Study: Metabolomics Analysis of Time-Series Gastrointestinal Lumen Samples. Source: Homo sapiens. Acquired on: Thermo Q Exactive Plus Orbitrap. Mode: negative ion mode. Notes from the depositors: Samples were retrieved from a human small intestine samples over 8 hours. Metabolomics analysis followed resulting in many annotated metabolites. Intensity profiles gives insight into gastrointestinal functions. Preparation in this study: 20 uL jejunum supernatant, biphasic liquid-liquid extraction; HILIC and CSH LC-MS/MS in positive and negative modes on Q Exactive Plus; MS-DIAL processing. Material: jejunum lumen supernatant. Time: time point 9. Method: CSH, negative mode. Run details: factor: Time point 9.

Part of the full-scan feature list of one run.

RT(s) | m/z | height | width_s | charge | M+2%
405 | 262.0201 | 2.4e5 | 7 | - | -
405 | 215.0808 | 9.2e4 | 6 | - | -
405 | 212.9262 | 2.7e5 | 8 | - | -
405 | 852.4943 | 1.2e5 | 4 | 2 | -
406 | 284.2668 | 1.4e5 | 5 | - | -
406 | 801.5944 | 2.0e5 | 4 | 1 | 27
406 | 201.0242 | 9.9e4 | 16 | - | -
407 | 143.1062 | 2.8e5 | 9 | - | -
407 | 765.6173 | 1.6e5 | 5 | 1 | -
407 | 394.2617 | 1.7e5 | 3 | - | -
408 | 137.0258 | 1.5e5 | 3 | - | -
408 | 135.0342 | 2.7e5 | 32 | - | -
408 | 215.0806 | 9.7e4 | 6 | - | -
408 | 213.1332 | 1.5e5 | 5 | - | -
408 | 212.0450 | 1.1e5 | 6 | - | -
409 | 226.0536 | 1.1e5 | 4 | - | -
410 | 139.0055 | 4.4e5 | 10 | - | -
410 | 334.1055 | 1.5e5 | 2 | - | -
410 | 381.0081 | 1.1e5 | 5 | - | -
410 | 211.2255 | 3.0e5 | 2 | - | -
410 | 492.3607 | 2.7e5 | 6 | - | -
410 | 483.3265 | 2.2e5 | 3 | - | -
410 | 577.4127 | 2.1e5 | 3 | - | -
410 | 215.0087 | 2.0e5 | 12 | - | -
410 | 116.9709 | 1.9e5 | 4 | - | -
410 | 132.6189 | 9.1e4 | 5 | - | -
410 | 391.2723 | 8.2e4 | 41 | - | -
411 | 212.1261 | 4.9e5 | 2 | - | -
411 | 132.3651 | 4.8e5 | 4 | - | -
411 | 393.2836 | 2.2e5 | 6 | - | -
411 | 507.3731 | 1.9e5 | 4 | - | -
411 | 132.6160 | 1.8e5 | 4 | - | -
411 | 344.1344 | 2.3e5 | 5 | - | -
411 | 132.3682 | 2.3e5 | 4 | - | -
411 | 439.2821 | 2.2e5 | 7 | - | -
411 | 115.9191 | 1.5e5 | 4 | - | -
411 | 287.9933 | 1.5e5 | 3 | - | -
412 | 292.8906 | 1.6e5 | 6 | - | -
412 | 213.0214 | 1.6e5 | 18 | - | -
412 | 434.3372 | 1.4e5 | 4 | - | -
412 | 529.6912 | 1.4e5 | 4 | - | -
412 | 212.0123 | 2.1e5 | 5 | - | -
412 | 798.6449 | 2.1e5 | 3 | 1 | -
412 | 482.3316 | 1.9e5 | 9 | - | -
412 | 508.5164 | 7.4e4 | 5 | - | -
413 | 834.6216 | 2.4e5 | 4 | - | -
413 | 858.6659 | 2.1e5 | 5 | 1 | -
413 | 445.3524 | 1.1e5 | 4 | - | -
414 | 835.6239 | 1.4e5 | 5 | - | -
414 | 627.5194 | 1.3e5 | 4 | - | -
414 | 440.9966 | 1.2e5 | 4 | - | -
415 | 215.0813 | 1.0e5 | 3 | - | -
415 | 447.2166 | 1.0e5 | 3 | - | -
415 | 288.9077 | 1.2e5 | 9 | - | -
415 | 370.8673 | 1.0e5 | 5 | - | -
416 | 148.1116 | 1.6e5 | 2 | - | -
416 | 175.9517 | 1.0e5 | 3 | - | -
416 | 212.1261 | 4.3e5 | 2 | - | -
416 | 414.8859 | 1.1e5 | 17 | - | -
416 | 830.6708 | 1.2e5 | 2 | - | -
416 | 603.4744 | 1.1e5 | 2 | - | -
417 | 310.9010 | 1.5e5 | 4 | - | -
417 | 137.0257 | 1.3e5 | 2 | - | -
417 | 297.9965 | 1.2e5 | 6 | - | -
417 | 218.9625 | 9.8e4 | 7 | - | -
418 | 634.5214 | 6.8e5 | 4 | 1 | 34
418 | 316.9833 | 1.4e5 | 4 | - | -
419 | 212.0550 | 4.5e5 | 32 | - | -
419 | 135.0343 | 2.7e5 | 12 | - | -
419 | 644.5501 | 2.3e5 | 4 | 1 | -
419 | 269.2479 | 1.0e5 | 6 | - | -
419 | 418.9117 | 1.1e5 | 6 | - | -
419 | 795.5926 | 1.1e5 | 5 | - | -
419 | 639.5189 | 6.8e5 | 3 | 1 | -
419 | 139.0055 | 5.8e5 | 10 | - | -
419 | 439.2821 | 2.6e5 | 7 | 1 | -
419 | 212.0994 | 2.1e5 | 23 | - | -
419 | 116.9270 | 1.6e5 | 10 | - | -
419 | 291.0429 | 9.5e4 | 8 | - | -
420 | 369.2393 | 7.4e5 | 14 | 1 | -
420 | 481.3290 | 5.9e5 | 10 | 1 | -
420 | 508.3479 | 1.3e5 | 13 | - | -
420 | 409.2433 | 1.2e5 | 2 | - | -
420 | 527.4452 | 1.2e5 | 4 | - | -
420 | 116.0239 | 1.1e5 | 10 | - | -
420 | 412.9167 | 9.5e4 | 6 | - | -
420 | 236.9703 | 2.0e5 | 4 | - | -
420 | 137.0259 | 1.4e5 | 9 | - | -
420 | 486.8987 | 1.2e5 | 7 | - | -
421 | 396.9294 | 1.8e5 | 9 | - | -
421 | 138.0181 | 1.1e5 | 3 | - | -
421 | 156.9959 | 7.8e4 | 4 | - | -
422 | 445.3529 | 2.0e5 | 6 | - | -
422 | 287.9933 | 1.4e5 | 6 | - | -
422 | 215.0808 | 1.2e5 | 4 | - | -
422 | 293.1748 | 7.1e5 | 6 | 1 | -
422 | 662.5354 | 6.2e5 | 4 | 1 | -
422 | 682.5243 | 6.1e5 | 6 | - | -
422 | 419.3185 | 5.1e5 | 8 | 1 | -
422 | 723.5584 | 4.9e5 | 4 | 1 | -
